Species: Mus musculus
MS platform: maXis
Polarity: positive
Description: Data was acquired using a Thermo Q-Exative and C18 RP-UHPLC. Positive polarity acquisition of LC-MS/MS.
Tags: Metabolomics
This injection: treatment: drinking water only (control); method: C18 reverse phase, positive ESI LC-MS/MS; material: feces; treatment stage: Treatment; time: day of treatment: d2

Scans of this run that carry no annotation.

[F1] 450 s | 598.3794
(87.0450, 20) | (97.0645, 29) | (137.1007, 22) | (189.0444, 23) | (245.1040, 21) | (261.1400, 26) | (297.2374, 20) | (298.8298, 24) | (303.1410, 29) | (321.2432, 25) | (361.1790, 43) | (400.9563, 21) | (419.2205, 38) | (447.3000, 31) | (456.1388, 23) | (459.2647, 19) | (535.3006, 27) | (536.3192, 28) | (536.3760, 33) | (538.0247, 21) | (542.6920, 23) | (562.3655, 54) | (562.8849, 20) | (569.3818, 74) | (569.8890, 30) | (595.3918, 21) | (595.4489, 23) | (598.3793, 999)

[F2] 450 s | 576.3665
(103.0373, 14) | (117.0902, 23) | (146.0310, 21) | (149.1051, 14) | (157.1237, 24) | (189.1647, 16) | (196.1064, 17) | (216.0981, 15) | (236.2050, 14) | (297.2372, 17) | (301.1414, 28) | (337.0489, 18) | (371.1997, 16) | (375.1977, 19) | (411.3324, 16) | (424.7901, 16) | (433.2374, 28) | (460.3027, 16) | (477.7795, 14) | (485.9573, 17) | (488.3442, 21) | (491.2867, 29) | (514.3231, 16) | (525.8583, 16) | (540.8637, 26) | (547.3596, 56) | (568.3928, 14) | (576.3672, 999)

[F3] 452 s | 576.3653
(89.0596, 22) | (91.0555, 22) | (116.0738, 24) | (139.0769, 20) | (143.0339, 20) | (151.0533, 20) | (196.0896, 22) | (258.1512, 20) | (279.1738, 20) | (301.1428, 31) | (313.1979, 23) | (327.0330, 20) | (339.2384, 20) | (375.1968, 37) | (376.2019, 28) | (389.2462, 28) | (390.2725, 20) | (402.3465, 22) | (417.7149, 21) | (444.4369, 22) | (505.3503, 21) | (547.3669, 83) | (547.8664, 37) | (548.3516, 24) | (549.3250, 25) | (568.6131, 20) | (574.4396, 25) | (576.3660, 999)

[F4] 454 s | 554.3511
(99.0804, 39) | (103.0372, 33) | (136.0852, 32) | (141.0626, 41) | (225.1656, 37) | (245.1033, 35) | (259.0398, 33) | (320.1899, 34) | (321.0460, 32) | (331.1696, 41) | (348.6837, 32) | (352.7230, 32) | (404.7823, 32) | (447.2538, 38) | (448.2585, 33) | (488.4534, 33) | (489.3238, 32) | (493.9846, 33) | (495.3314, 32) | (510.6233, 35) | (518.3313, 32) | (525.3505, 48) | (525.8503, 81) | (526.3445, 34) | (526.8820, 39) | (551.3486, 32) | (552.3557, 43) | (554.3522, 999)

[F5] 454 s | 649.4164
(105.0670, 50) | (117.0891, 52) | (119.0678, 50) | (120.0851, 58) | (131.0721, 46) | (156.9441, 54) | (202.0948, 48) | (282.3380, 51) | (288.1632, 59) | (311.1815, 55) | (337.2021, 50) | (345.2272, 45) | (380.9969, 45) | (415.4222, 47) | (418.6537, 52) | (434.1246, 46) | (463.9753, 46) | (611.7617, 49) | (612.9128, 48) | (613.3993, 530) | (613.7349, 47) | (613.9059, 407) | (614.4082, 197) | (620.9116, 46) | (645.3658, 45) | (645.9013, 45) | (646.4246, 50) | (649.4129, 999)

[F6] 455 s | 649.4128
(87.0430, 41) | (131.0694, 83) | (165.0862, 47) | (167.0846, 43) | (175.1323, 43) | (203.1870, 42) | (223.1416, 39) | (235.1567, 39) | (262.9030, 37) | (309.1578, 37) | (371.2380, 50) | (415.9166, 39) | (443.2602, 39) | (444.2521, 39) | (496.1501, 42) | (520.7805, 39) | (526.3396, 39) | (543.5483, 39) | (580.0847, 39) | (609.8650, 43) | (613.4018, 462) | (613.9067, 265) | (614.4050, 107) | (614.9126, 156) | (627.7612, 52) | (643.1052, 40) | (647.4425, 43) | (649.4130, 999)

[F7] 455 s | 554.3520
(97.0681, 27) | (107.0899, 33) | (117.0546, 28) | (152.0836, 28) | (166.0941, 30) | (174.0699, 27) | (203.0879, 26) | (210.0362, 28) | (220.9326, 29) | (262.1429, 28) | (279.0918, 27) | (285.9436, 26) | (311.6761, 27) | (320.9034, 29) | (328.8759, 31) | (373.2642, 26) | (389.2186, 51) | (392.1320, 28) | (429.8316, 26) | (477.8310, 30) | (493.1260, 29) | (525.3503, 72) | (525.8503, 42) | (526.8527, 30) | (546.6022, 28) | (551.3586, 41) | (552.3630, 32) | (554.3501, 999)

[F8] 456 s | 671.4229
(103.0755, 41) | (161.0828, 43) | (167.1205, 39) | (230.1264, 49) | (231.1559, 49) | (244.1766, 47) | (294.2524, 38) | (295.2183, 40) | (323.8731, 41) | (376.1156, 38) | (475.1795, 38) | (495.3755, 43) | (532.2525, 38) | (559.7497, 69) | (580.4007, 41) | (598.4118, 41) | (634.1178, 45) | (635.4111, 385) | (635.8110, 44) | (635.9194, 140) | (636.0767, 41) | (636.4158, 108) | (636.9194, 57) | (642.4157, 39) | (643.9271, 47) | (668.4007, 130) | (669.4115, 92) | (671.4230, 999)

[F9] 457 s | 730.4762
(81.0354, 21) | (89.0633, 28) | (97.0665, 22) | (138.0170, 22) | (175.1299, 22) | (217.1309, 23) | (238.0589, 24) | (245.1564, 21) | (271.1510, 28) | (284.2589, 24) | (348.9031, 23) | (355.0644, 23) | (361.2078, 23) | (376.2202, 24) | (435.8852, 22) | (449.8850, 22) | (506.4188, 21) | (641.4327, 37) | (641.9374, 52) | (642.4426, 47) | (672.9359, 21) | (727.4539, 26) | (727.4869, 47) | (727.9219, 29) | (728.4279, 31) | (728.4490, 38) | (728.6237, 26) | (730.4765, 999)

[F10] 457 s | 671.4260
(89.0446, 41) | (97.0684, 42) | (109.0305, 39) | (117.0888, 70) | (131.0714, 42) | (158.9630, 38) | (175.1337, 58) | (203.0371, 40) | (259.1424, 36) | (335.0772, 37) | (348.1682, 41) | (377.2195, 36) | (416.4889, 37) | (425.8231, 37) | (463.5176, 36) | (469.3351, 38) | (547.8073, 43) | (603.2855, 39) | (625.8309, 36) | (634.4087, 38) | (634.4175, 36) | (635.4157, 115) | (635.9207, 77) | (642.4110, 81) | (642.9276, 91) | (668.4127, 142) | (669.4207, 70) | (671.4255, 999)

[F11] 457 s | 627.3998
(131.0705, 48) | (157.1212, 45) | (166.0918, 41) | (175.1359, 47) | (288.9259, 46) | (289.9210, 41) | (301.1435, 45) | (317.1920, 41) | (319.1541, 45) | (319.8861, 44) | (326.0380, 43) | (327.2200, 67) | (363.1183, 41) | (400.2559, 44) | (443.8044, 43) | (462.2345, 42) | (494.3811, 41) | (504.3362, 52) | (533.3361, 71) | (575.6888, 43) | (591.3904, 429) | (591.8863, 244) | (592.3928, 124) | (592.8899, 66) | (598.9015, 57) | (611.3911, 54) | (624.3809, 135) | (627.3996, 999)

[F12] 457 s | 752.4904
(108.0860, 51) | (117.0913, 89) | (271.1543, 50) | (286.0952, 48) | (380.1325, 131) | (381.1429, 98) | (415.1472, 55) | (438.1776, 136) | (439.1805, 53) | (496.2154, 136) | (519.9920, 54) | (540.7994, 50) | (547.7189, 78) | (552.4373, 59) | (554.3687, 53) | (585.3304, 48) | (603.4103, 86) | (632.4305, 123) | (632.9227, 53) | (685.8848, 49) | (686.9343, 56) | (718.4052, 49) | (719.5025, 70) | (745.9689, 54) | (749.4603, 62) | (749.9302, 104) | (750.4315, 113) | (752.4891, 999)

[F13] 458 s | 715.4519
(96.9527, 30) | (103.0736, 57) | (115.0815, 48) | (117.0875, 32) | (158.1270, 30) | (175.1241, 30) | (193.1168, 32) | (206.1250, 35) | (255.0560, 33) | (288.9199, 30) | (327.2200, 34) | (357.4245, 30) | (366.1171, 48) | (379.2415, 34) | (385.2268, 33) | (422.8256, 34) | (479.2471, 38) | (573.2540, 63) | (606.0278, 37) | (610.2634, 31) | (656.0765, 37) | (679.9383, 37) | (686.4483, 46) | (687.4431, 52) | (708.5552, 31) | (711.7817, 39) | (712.4333, 48) | (715.4502, 999)

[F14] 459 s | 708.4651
(108.0850, 20) | (117.0911, 31) | (123.1149, 21) | (133.0920, 31) | (137.1078, 21) | (150.1387, 19) | (235.9902, 19) | (263.1487, 23) | (270.9255, 22) | (279.2374, 29) | (313.1913, 22) | (323.0873, 20) | (332.1402, 19) | (349.1951, 28) | (370.8762, 21) | (472.6965, 20) | (505.4133, 19) | (638.3816, 20) | (642.9051, 19) | (660.3666, 27) | (663.4442, 22) | (671.0403, 21) | (681.6282, 21) | (701.9305, 20) | (705.4263, 59) | (705.4948, 42) | (705.9316, 31) | (708.4639, 999)

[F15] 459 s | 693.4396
(95.0849, 20) | (117.0887, 37) | (142.9343, 17) | (157.1014, 20) | (191.1413, 17) | (193.1060, 22) | (233.1720, 23) | (273.1157, 19) | (319.0941, 17) | (319.1373, 22) | (323.1981, 27) | (339.6784, 18) | (344.2368, 21) | (362.7097, 17) | (387.2315, 24) | (408.3989, 17) | (429.3341, 27) | (437.9487, 18) | (551.3025, 21) | (633.9241, 20) | (657.4168, 24) | (657.8850, 17) | (664.4365, 59) | (665.4292, 27) | (666.0287, 19) | (666.4463, 17) | (672.9197, 24) | (693.4379, 999)

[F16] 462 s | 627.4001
(108.0880, 30) | (117.0926, 10) | (157.1287, 10) | (163.1102, 10) | (233.1696, 10) | (289.1159, 10) | (301.1414, 18) | (303.1430, 18) | (313.2013, 14) | (317.1747, 19) | (317.2675, 10) | (323.1946, 29) | (339.1945, 11) | (344.1920, 10) | (348.2844, 18) | (361.1768, 30) | (419.2257, 22) | (485.7815, 11) | (507.3253, 12) | (553.2115, 12) | (591.3823, 14) | (593.3424, 16) | (598.3958, 29) | (598.8954, 30) | (624.0324, 10) | (624.3633, 13) | (625.3861, 14) | (627.3999, 999)

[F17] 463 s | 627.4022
(79.0647, 14) | (99.0802, 16) | (103.0368, 34) | (301.1365, 15) | (303.1443, 17) | (305.2475, 14) | (308.8996, 12) | (313.2262, 11) | (335.1811, 20) | (348.2849, 15) | (361.1807, 19) | (362.1870, 15) | (371.2319, 12) | (389.2379, 12) | (391.2433, 13) | (419.2233, 13) | (457.9959, 12) | (525.3550, 16) | (591.3947, 13) | (591.8875, 15) | (593.3547, 12) | (595.3917, 12) | (598.3988, 34) | (598.8978, 55) | (599.3997, 13) | (606.8209, 12) | (624.3770, 14) | (627.4004, 999)

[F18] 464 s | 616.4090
(103.0386, 451) | (104.0446, 280) | (121.0698, 272) | (175.1353, 410) | (179.0451, 254) | (184.0970, 254) | (200.9013, 265) | (205.1302, 276) | (285.1329, 321) | (286.1337, 261) | (301.1388, 298) | (303.1333, 309) | (332.2289, 272) | (337.0853, 350) | (348.2853, 559) | (361.1827, 481) | (419.2289, 999) | (447.2898, 261) | (461.6666, 268) | (477.2665, 481) | (535.3153, 432) | (537.3122, 261) | (593.3497, 321) | (594.3637, 496) | (597.3821, 257) | (612.8757, 354) | (613.8748, 298) | (614.3768, 276)

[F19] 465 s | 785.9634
(87.0468, 48) | (117.0935, 41) | (157.1236, 36) | (210.0423, 62) | (237.1549, 39) | (364.2480, 37) | (366.1207, 66) | (370.1716, 35) | (398.8810, 39) | (471.3412, 43) | (482.2025, 89) | (487.3265, 39) | (574.8788, 39) | (591.8607, 37) | (603.9266, 54) | (620.8676, 37) | (738.8441, 41) | (774.9697, 71) | (775.4747, 43) | (775.9775, 58) | (777.4803, 40) | (782.0217, 66) | (782.1879, 35) | (782.5153, 51) | (782.9599, 66) | (783.4565, 101) | (783.9591, 50) | (785.9639, 999)

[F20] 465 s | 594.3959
(99.0765, 332) | (103.0373, 999) | (108.0880, 391) | (115.0737, 306) | (121.1026, 298) | (161.0862, 280) | (207.9844, 293) | (245.0693, 315) | (262.1013, 315) | (283.2541, 302) | (331.8898, 306) | (375.2005, 370) | (376.2071, 434) | (385.2385, 323) | (395.2406, 408) | (431.2222, 327) | (433.2350, 723) | (434.2314, 442) | (491.2784, 969) | (492.2793, 336) | (525.3381, 510) | (532.7073, 395) | (533.6896, 285) | (549.3234, 523) | (561.3571, 374) | (561.8566, 591) | (591.3578, 289) | (591.6962, 298)

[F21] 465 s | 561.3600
(87.0431, 76) | (90.9778, 99) | (179.1089, 70) | (209.0925, 69) | (214.1242, 79) | (230.1146, 69) | (240.9165, 71) | (288.1523, 81) | (311.1924, 70) | (324.0918, 71) | (335.2537, 99) | (427.1943, 80) | (437.0791, 70) | (489.7948, 71) | (503.6681, 93) | (519.4119, 81) | (524.8675, 88) | (525.3478, 683) | (525.4551, 88) | (525.8522, 549) | (526.3480, 235) | (526.5357, 77) | (548.6730, 75) | (558.0209, 78) | (558.3571, 174) | (558.6919, 163) | (558.9792, 80) | (561.3618, 999)

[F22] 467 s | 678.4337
(87.0432, 72) | (100.0822, 72) | (101.0611, 74) | (116.0674, 73) | (131.0743, 70) | (148.0026, 70) | (173.1152, 68) | (190.1227, 75) | (219.1626, 78) | (238.2305, 77) | (271.2491, 73) | (313.1943, 68) | (316.1318, 68) | (372.2303, 91) | (377.1611, 72) | (391.2195, 71) | (635.3203, 82) | (635.4055, 75) | (638.8918, 71) | (639.0337, 92) | (642.4231, 576) | (642.7024, 74) | (642.9222, 340) | (643.4150, 119) | (643.9478, 90) | (649.9497, 73) | (676.4232, 187) | (678.4326, 999)

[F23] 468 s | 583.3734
(93.0218, 35) | (99.0784, 39) | (117.0504, 25) | (193.0697, 26) | (304.2179, 26) | (305.1548, 26) | (312.1186, 26) | (319.2036, 29) | (323.1832, 26) | (331.1736, 40) | (347.1561, 31) | (360.8676, 26) | (374.8177, 27) | (389.2141, 33) | (402.9048, 27) | (447.2523, 33) | (504.5546, 26) | (506.2932, 36) | (528.0076, 26) | (536.3332, 30) | (548.3467, 33) | (551.7923, 27) | (554.3679, 115) | (554.8678, 80) | (555.3725, 36) | (559.9946, 26) | (581.2922, 32) | (583.3727, 999)

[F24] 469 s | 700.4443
(99.0804, 42) | (103.0412, 54) | (103.0775, 40) | (108.0859, 42) | (117.0941, 65) | (133.1055, 40) | (157.1260, 40) | (171.1173, 45) | (175.1378, 42) | (183.1245, 41) | (197.1124, 41) | (225.0672, 39) | (235.1141, 38) | (235.1507, 41) | (282.1511, 40) | (344.2435, 41) | (350.1404, 44) | (389.2441, 59) | (497.1516, 38) | (634.3434, 41) | (635.4153, 57) | (636.4230, 40) | (643.9930, 38) | (664.4366, 119) | (664.9375, 90) | (671.9343, 58) | (679.5212, 41) | (700.4441, 999)

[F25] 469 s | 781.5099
(99.0784, 35) | (133.0862, 35) | (175.1034, 36) | (210.0392, 43) | (331.2087, 39) | (364.3540, 42) | (454.8019, 39) | (459.2856, 32) | (460.3129, 34) | (492.9850, 34) | (505.3364, 41) | (527.1787, 32) | (545.3715, 37) | (582.3663, 34) | (603.9248, 33) | (611.3494, 50) | (632.4380, 36) | (699.9713, 37) | (739.4315, 33) | (749.3637, 37) | (772.5984, 36) | (775.4744, 46) | (775.9785, 56) | (777.4826, 52) | (778.9774, 64) | (779.5131, 39) | (779.9556, 41) | (781.5101, 999)

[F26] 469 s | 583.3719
(95.0247, 41) | (99.0824, 34) | (135.0830, 31) | (146.0538, 35) | (177.0080, 33) | (274.1875, 43) | (284.3058, 32) | (285.1209, 38) | (293.1387, 32) | (296.1861, 33) | (301.1448, 34) | (302.1425, 43) | (329.8796, 32) | (331.2229, 32) | (384.3164, 32) | (389.2089, 63) | (391.2669, 33) | (410.1599, 34) | (447.2719, 32) | (481.2402, 34) | (525.8608, 32) | (554.3706, 122) | (554.8644, 57) | (555.3802, 82) | (563.3589, 44) | (574.4160, 46) | (576.2232, 32) | (583.3723, 999)

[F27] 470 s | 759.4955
(108.0858, 23) | (117.0919, 34) | (133.0848, 30) | (215.1406, 21) | (233.1720, 33) | (255.1259, 21) | (302.1413, 21) | (325.2094, 22) | (393.2193, 29) | (444.8269, 25) | (447.2968, 23) | (482.7721, 26) | (537.4532, 24) | (554.2657, 22) | (558.7725, 26) | (568.2673, 26) | (664.6384, 23) | (670.4614, 69) | (670.9561, 37) | (671.4492, 29) | (681.6015, 22) | (741.4700, 24) | (755.4791, 25) | (755.9669, 21) | (756.4767, 45) | (756.9448, 35) | (757.4423, 27) | (759.4967, 999)

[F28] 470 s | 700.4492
(87.0412, 39) | (101.0971, 27) | (103.0376, 29) | (117.0941, 27) | (117.1150, 27) | (131.0744, 25) | (175.1338, 44) | (176.1389, 26) | (215.1453, 24) | (215.8089, 24) | (233.1724, 31) | (251.1029, 26) | (266.9934, 27) | (283.9641, 26) | (366.9164, 24) | (389.2545, 36) | (389.2954, 31) | (450.2520, 30) | (476.2381, 25) | (488.3572, 24) | (638.0745, 24) | (664.4319, 63) | (664.9290, 39) | (665.4390, 35) | (665.9315, 25) | (671.4407, 46) | (697.4101, 24) | (700.4474, 999)

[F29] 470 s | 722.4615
(87.0428, 29) | (90.9759, 17) | (117.0894, 28) | (124.0740, 17) | (133.0826, 18) | (140.0775, 19) | (157.1187, 37) | (175.1309, 23) | (197.1126, 17) | (238.1325, 18) | (313.2127, 18) | (320.1442, 17) | (365.2580, 17) | (373.2306, 16) | (374.2601, 21) | (429.2759, 19) | (488.8023, 17) | (492.9762, 17) | (505.3298, 24) | (581.3420, 21) | (686.4420, 24) | (689.8995, 18) | (693.4570, 48) | (693.5751, 19) | (693.9427, 22) | (693.9807, 19) | (694.4445, 18) | (722.4595, 999)

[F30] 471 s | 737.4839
(86.0979, 41) | (108.0860, 18) | (114.0948, 18) | (115.0801, 18) | (116.0824, 17) | (117.0900, 25) | (137.1099, 17) | (175.1336, 28) | (181.0938, 19) | (263.1362, 38) | (308.0374, 16) | (346.2735, 19) | (363.1599, 21) | (389.2565, 25) | (459.3554, 46) | (542.1501, 16) | (601.3436, 18) | (667.3807, 17) | (687.6403, 16) | (692.7637, 18) | (697.4179, 24) | (719.4767, 21) | (730.9719, 17) | (733.9572, 26) | (734.4719, 21) | (734.9120, 25) | (734.9570, 34) | (737.4830, 999)

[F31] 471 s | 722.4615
(87.0436, 29) | (94.0678, 18) | (102.9182, 19) | (108.0860, 47) | (117.0912, 49) | (136.0714, 20) | (140.0751, 19) | (144.0629, 19) | (233.1310, 18) | (327.2231, 24) | (331.2080, 22) | (348.1348, 19) | (360.1695, 23) | (373.2384, 20) | (374.2342, 21) | (377.1770, 22) | (435.2191, 21) | (505.3425, 20) | (517.7686, 20) | (590.7246, 18) | (594.2460, 18) | (661.4799, 29) | (693.4587, 69) | (693.9608, 23) | (694.4407, 19) | (696.0955, 18) | (720.0112, 19) | (722.4606, 999)

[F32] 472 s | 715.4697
(88.0494, 15) | (99.0815, 15) | (108.0838, 16) | (115.0801, 15) | (117.0890, 45) | (131.1040, 18) | (137.1053, 19) | (233.1717, 20) | (234.1763, 17) | (314.2014, 17) | (330.9055, 20) | (363.2054, 15) | (373.2285, 20) | (377.1831, 24) | (387.2036, 16) | (435.2357, 24) | (551.3099, 23) | (552.2943, 18) | (559.2424, 15) | (604.4040, 15) | (609.3480, 24) | (619.9020, 17) | (711.9448, 34) | (712.3967, 15) | (712.4397, 42) | (712.5318, 16) | (713.9595, 21) | (715.4714, 999)

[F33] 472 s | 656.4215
(87.0462, 21) | (102.0528, 22) | (131.0310, 20) | (205.0988, 19) | (300.9020, 19) | (302.8639, 23) | (361.1822, 34) | (378.3347, 39) | (379.3460, 21) | (404.2309, 19) | (411.3564, 20) | (449.8133, 20) | (457.3579, 20) | (484.9146, 19) | (511.2299, 19) | (582.8128, 20) | (596.0611, 35) | (610.0718, 24) | (620.4178, 46) | (621.4161, 39) | (627.4229, 21) | (627.4780, 19) | (627.9286, 80) | (628.4219, 29) | (628.9180, 19) | (649.5800, 21) | (651.3342, 23) | (656.4183, 999)

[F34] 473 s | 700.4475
(103.0386, 19) | (109.0616, 13) | (117.0940, 11) | (157.1204, 19) | (158.9643, 12) | (175.1368, 27) | (233.1782, 14) | (245.1470, 12) | (271.1673, 12) | (327.2257, 38) | (329.2332, 13) | (333.1631, 15) | (373.2304, 31) | (391.1928, 18) | (507.2788, 13) | (537.3222, 14) | (586.7403, 12) | (624.5234, 12) | (653.4246, 14) | (656.7384, 12) | (671.4429, 27) | (671.9448, 15) | (672.4509, 16) | (679.4406, 12) | (684.3547, 11) | (697.5175, 12) | (698.7449, 12) | (700.4476, 999)

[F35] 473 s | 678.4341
(103.0406, 31) | (108.0853, 17) | (117.0900, 14) | (175.1334, 16) | (195.1553, 17) | (233.1775, 11) | (255.0938, 10) | (289.1192, 10) | (307.0470, 11) | (313.1918, 13) | (314.2014, 12) | (321.2599, 10) | (347.1595, 28) | (351.2505, 17) | (389.2433, 14) | (403.3640, 10) | (447.2927, 10) | (463.2503, 16) | (542.3120, 10) | (579.3398, 18) | (643.4233, 10) | (649.4307, 48) | (649.9283, 25) | (650.4341, 10) | (667.4264, 10) | (674.0106, 10) | (676.4470, 15) | (678.4345, 999)

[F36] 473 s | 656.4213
(65.9713, 11) | (108.0855, 13) | (117.0906, 28) | (159.1284, 12) | (175.1342, 15) | (186.1255, 17) | (233.1765, 16) | (244.1737, 12) | (245.0972, 17) | (313.2014, 13) | (321.2386, 14) | (331.2061, 11) | (331.2384, 11) | (351.2532, 11) | (352.1298, 11) | (361.2266, 17) | (419.2211, 11) | (430.7722, 11) | (469.2789, 11) | (475.2450, 13) | (507.0988, 15) | (598.8647, 11) | (620.4088, 23) | (620.9288, 11) | (621.4224, 12) | (627.4181, 54) | (627.9199, 15) | (656.4214, 999)

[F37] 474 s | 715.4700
(99.0818, 18) | (101.0571, 24) | (103.0372, 39) | (108.0859, 18) | (117.0899, 49) | (133.0826, 21) | (175.1398, 31) | (186.1241, 24) | (217.0869, 19) | (233.1757, 20) | (305.1692, 18) | (373.2226, 22) | (378.1891, 18) | (389.2521, 21) | (432.7715, 18) | (461.8156, 25) | (563.3788, 26) | (597.3800, 18) | (678.9371, 18) | (689.9343, 23) | (690.7820, 20) | (711.2668, 22) | (711.4400, 20) | (711.9348, 18) | (712.4376, 46) | (713.3626, 22) | (713.4592, 31) | (715.4703, 999)

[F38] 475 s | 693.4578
(87.0464, 17) | (108.0859, 18) | (117.0897, 24) | (130.9492, 20) | (147.0681, 19) | (158.9604, 17) | (175.1350, 18) | (177.1111, 17) | (209.1269, 17) | (305.2834, 16) | (313.1732, 18) | (321.2113, 21) | (327.1947, 18) | (339.2191, 51) | (363.0991, 18) | (373.1838, 16) | (385.2344, 16) | (509.8152, 16) | (573.0250, 21) | (585.2483, 16) | (625.5922, 16) | (656.4144, 21) | (668.4242, 25) | (689.9321, 32) | (690.4167, 21) | (691.4331, 26) | (691.9356, 20) | (693.4547, 999)

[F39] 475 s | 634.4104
(87.0838, 16) | (99.0791, 21) | (103.0372, 24) | (127.0208, 17) | (133.0862, 17) | (157.1264, 16) | (226.9502, 17) | (227.1088, 17) | (236.9956, 16) | (246.1128, 29) | (259.1006, 15) | (301.1359, 19) | (312.8918, 16) | (317.1565, 17) | (327.2307, 19) | (341.2514, 17) | (373.2272, 17) | (411.3845, 16) | (483.3048, 16) | (503.3542, 16) | (567.8026, 16) | (596.3666, 16) | (605.4078, 83) | (605.9017, 39) | (606.4090, 32) | (621.4222, 17) | (630.5753, 18) | (634.4071, 999)

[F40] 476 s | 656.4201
(103.0391, 17) | (131.0424, 12) | (169.0664, 10) | (175.1409, 10) | (197.1235, 14) | (209.1296, 10) | (283.1736, 9) | (331.2124, 13) | (350.2630, 10) | (361.1792, 20) | (399.2021, 9) | (419.2232, 12) | (419.2565, 9) | (449.2692, 13) | (547.8763, 9) | (596.0555, 9) | (598.3825, 10) | (613.1586, 9) | (620.4116, 18) | (620.9064, 18) | (621.4304, 10) | (627.4197, 26) | (627.9187, 15) | (628.4229, 15) | (637.8627, 9) | (654.0455, 12) | (654.8693, 10) | (656.4190, 999)

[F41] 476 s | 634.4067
(103.0390, 14) | (157.1213, 13) | (175.1340, 29) | (213.1128, 14) | (226.9648, 14) | (237.1362, 14) | (299.1430, 14) | (327.2268, 15) | (331.2161, 20) | (361.2828, 15) | (373.1912, 14) | (375.1926, 31) | (420.8447, 14) | (428.3326, 14) | (433.5281, 13) | (440.7727, 14) | (463.2908, 16) | (473.2676, 21) | (492.2766, 18) | (532.3212, 14) | (549.3203, 16) | (571.1751, 15) | (577.3833, 15) | (598.3818, 21) | (605.4042, 53) | (605.9022, 23) | (631.4556, 13) | (634.4062, 999)

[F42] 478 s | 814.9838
(117.0913, 27) | (180.1051, 26) | (186.1172, 31) | (193.0834, 24) | (214.1268, 24) | (313.1929, 32) | (366.1123, 47) | (424.1634, 43) | (448.2920, 25) | (540.2416, 51) | (592.3414, 26) | (598.2839, 26) | (613.3506, 30) | (631.5323, 26) | (690.1806, 25) | (771.3387, 25) | (803.9896, 41) | (804.4947, 40) | (804.9766, 51) | (811.0320, 57) | (811.3425, 32) | (811.5363, 55) | (811.9753, 47) | (812.0277, 70) | (812.4691, 105) | (812.9825, 45) | (813.4747, 29) | (814.9830, 999)

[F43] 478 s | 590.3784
(117.0933, 82) | (144.0724, 101) | (147.1162, 80) | (210.1226, 84) | (247.1741, 84) | (265.1609, 103) | (288.1429, 87) | (349.2035, 80) | (382.0180, 84) | (388.2326, 110) | (411.3622, 220) | (412.3612, 121) | (413.2693, 84) | (441.1067, 83) | (459.1958, 86) | (461.2642, 80) | (474.0491, 80) | (529.5179, 82) | (533.3905, 123) | (546.3558, 101) | (553.3586, 90) | (554.3705, 963) | (554.8745, 512) | (555.3705, 205) | (555.8621, 137) | (579.3571, 82) | (583.3642, 82) | (590.3832, 999)

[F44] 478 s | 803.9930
(74.9771, 237) | (255.1562, 226) | (259.1453, 240) | (308.0760, 384) | (313.1985, 343) | (329.1896, 248) | (366.1194, 719) | (368.1133, 234) | (424.1608, 667) | (447.2917, 313) | (482.1975, 934) | (483.1949, 441) | (535.2827, 226) | (540.2454, 550) | (580.2780, 327) | (592.3399, 245) | (603.4120, 368) | (632.4292, 531) | (656.3303, 338) | (661.4448, 275) | (661.9364, 234) | (662.4604, 289) | (690.4695, 229) | (690.9507, 378) | (691.4555, 240) | (794.4180, 245) | (800.4743, 321) | (803.9948, 999)

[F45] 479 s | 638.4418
(89.0576, 90) | (117.0955, 82) | (133.0839, 155) | (158.9644, 137) | (175.1341, 81) | (262.1815, 94) | (273.0756, 89) | (300.8879, 90) | (327.2304, 91) | (329.1932, 101) | (331.2071, 101) | (348.2165, 92) | (396.0903, 94) | (405.2445, 161) | (406.2674, 89) | (421.2078, 100) | (439.2924, 129) | (440.1928, 97) | (579.3707, 87) | (580.2522, 94) | (581.4005, 86) | (598.9079, 84) | (606.4302, 122) | (634.4051, 140) | (634.9112, 999) | (635.4059, 322) | (635.9153, 381) | (636.4092, 216)

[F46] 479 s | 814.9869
(117.0909, 50) | (175.1319, 79) | (200.1438, 44) | (206.2019, 43) | (313.2012, 55) | (352.0997, 46) | (389.2489, 69) | (424.2202, 41) | (436.1981, 51) | (475.2620, 43) | (481.3661, 42) | (482.1978, 81) | (506.2751, 53) | (545.3668, 61) | (583.3884, 42) | (603.4070, 46) | (661.4626, 47) | (728.4916, 56) | (793.7720, 42) | (803.9887, 80) | (804.4944, 101) | (811.0334, 183) | (811.5335, 199) | (811.9743, 99) | (812.0345, 106) | (812.5438, 73) | (813.0383, 56) | (814.9810, 999)

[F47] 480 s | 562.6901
(108.0817, 129) | (117.0893, 141) | (158.0793, 150) | (161.1317, 145) | (170.0683, 171) | (177.1083, 162) | (189.1754, 135) | (191.0969, 156) | (226.9709, 139) | (242.8490, 135) | (276.2154, 139) | (312.1888, 152) | (327.9537, 152) | (339.6850, 186) | (385.0665, 133) | (389.2468, 217) | (400.2476, 139) | (429.1808, 135) | (483.2740, 131) | (485.2952, 139) | (525.2915, 141) | (525.3458, 381) | (525.8481, 207) | (526.3537, 380) | (530.1222, 152) | (559.3802, 196) | (560.3233, 167) | (562.6926, 999)

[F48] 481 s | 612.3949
(59.0562, 42) | (116.0802, 29) | (117.0914, 48) | (160.0852, 27) | (185.8326, 30) | (196.9785, 33) | (210.0449, 53) | (216.1680, 29) | (288.2105, 28) | (303.2374, 26) | (331.2063, 26) | (333.1873, 33) | (389.2115, 50) | (389.2851, 32) | (448.2882, 26) | (477.3110, 30) | (505.2986, 33) | (548.6818, 33) | (551.4327, 28) | (563.3658, 31) | (575.3688, 27) | (576.3705, 32) | (583.3914, 72) | (583.8915, 70) | (584.9211, 26) | (609.6992, 28) | (610.0145, 28) | (612.3936, 999)

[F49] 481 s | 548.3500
(80.0967, 153) | (107.0899, 144) | (108.0859, 188) | (149.1025, 190) | (175.1307, 220) | (176.0912, 172) | (177.1083, 146) | (218.1397, 183) | (296.2029, 151) | (300.8846, 185) | (302.2827, 155) | (343.2115, 146) | (382.1930, 140) | (429.2920, 151) | (461.2900, 166) | (468.2543, 142) | (491.3263, 155) | (526.6538, 164) | (545.4035, 504) | (545.6779, 194) | (546.4063, 190) | (546.6873, 257) | (548.3529, 999)

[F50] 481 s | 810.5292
(117.0937, 50) | (216.1476, 41) | (274.1148, 34) | (374.2482, 36) | (380.8689, 36) | (427.1693, 37) | (435.0695, 38) | (447.2920, 52) | (471.2315, 36) | (482.2067, 39) | (520.7806, 35) | (540.2396, 47) | (545.3436, 33) | (554.2661, 42) | (561.3407, 45) | (574.3880, 34) | (739.9083, 36) | (740.4437, 41) | (750.9861, 33) | (804.4970, 55) | (806.5368, 39) | (806.9847, 66) | (807.4869, 94) | (807.9573, 153) | (807.9963, 44) | (808.4811, 102) | (808.9879, 40) | (810.5294, 999)

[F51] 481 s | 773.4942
(117.0881, 73) | (137.1068, 34) | (144.0820, 36) | (151.0752, 43) | (160.1456, 37) | (169.9698, 37) | (175.1346, 46) | (198.9728, 37) | (251.1470, 36) | (251.1754, 34) | (255.1510, 36) | (313.2047, 35) | (349.2259, 38) | (363.1606, 36) | (383.8504, 37) | (516.8458, 36) | (558.6733, 42) | (710.1535, 40) | (715.9396, 38) | (733.8159, 37) | (736.4516, 38) | (737.9550, 45) | (741.4740, 35) | (744.8752, 34) | (744.9882, 71) | (769.2809, 37) | (771.4390, 50) | (773.4944, 999)
